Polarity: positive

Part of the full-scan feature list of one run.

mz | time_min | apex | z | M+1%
572.424 | 13.73 | 3.7e1 | - | -
571.456 | 13.74 | 3.8e1 | - | -
484.376 | 13.75 | 7.2e1 | 1 | 34
659.486 | 13.75 | 4.3e1 | - | -
424.368 | 13.77 | 5.9e1 | 1 | 43
141.958 | 13.77 | 3.3e1 | - | -
394.339 | 13.78 | 3.7e1 | - | -
165.986 | 13.79 | 3.7e1 | - | -
528.396 | 13.80 | 5.9e1 | - | -
158.965 | 13.80 | 5.3e1 | - | -
143.960 | 13.81 | 6.8e1 | - | -
436.380 | 13.81 | 4.1e1 | - | -
659.499 | 13.81 | 4.0e1 | - | -
448.377 | 13.81 | 3.7e1 | - | -
149.953 | 13.83 | 3.8e1 | - | -
834.579 | 13.85 | 5.7e1 | - | -
454.371 | 13.85 | 4.8e1 | - | -
746.535 | 13.87 | 9.6e1 | - | -
182.961 | 13.87 | 9.6e1 | - | -
243.884 | 13.87 | 3.7e1 | - | -
440.350 | 13.88 | 6.2e1 | - | -
452.394 | 13.88 | 5.3e1 | - | -
498.391 | 13.88 | 4.1e1 | 1 | 50
556.422 | 13.88 | 4.4e1 | - | -
468.369 | 13.88 | 3.8e1 | - | -
427.368 | 13.88 | 3.8e1 | - | -
790.558 | 13.89 | 8.0e1 | - | -
528.408 | 13.89 | 5.7e1 | - | -
438.383 | 13.91 | 8.0e1 | - | -
659.493 | 13.91 | 5.4e1 | - | -
466.412 | 13.91 | 3.9e1 | - | -
484.370 | 13.92 | 7.0e1 | 1 | 33
158.963 | 13.92 | 4.6e1 | - | -
394.340 | 13.92 | 3.7e1 | - | -
158.000 | 13.92 | 3.4e1 | - | -
143.962 | 13.93 | 7.2e1 | - | -
424.365 | 13.93 | 6.4e1 | - | -
791.565 | 13.93 | 4.2e1 | - | -
223.986 | 13.94 | 7.3e1 | - | -
747.541 | 13.94 | 5.2e1 | 1 | 39
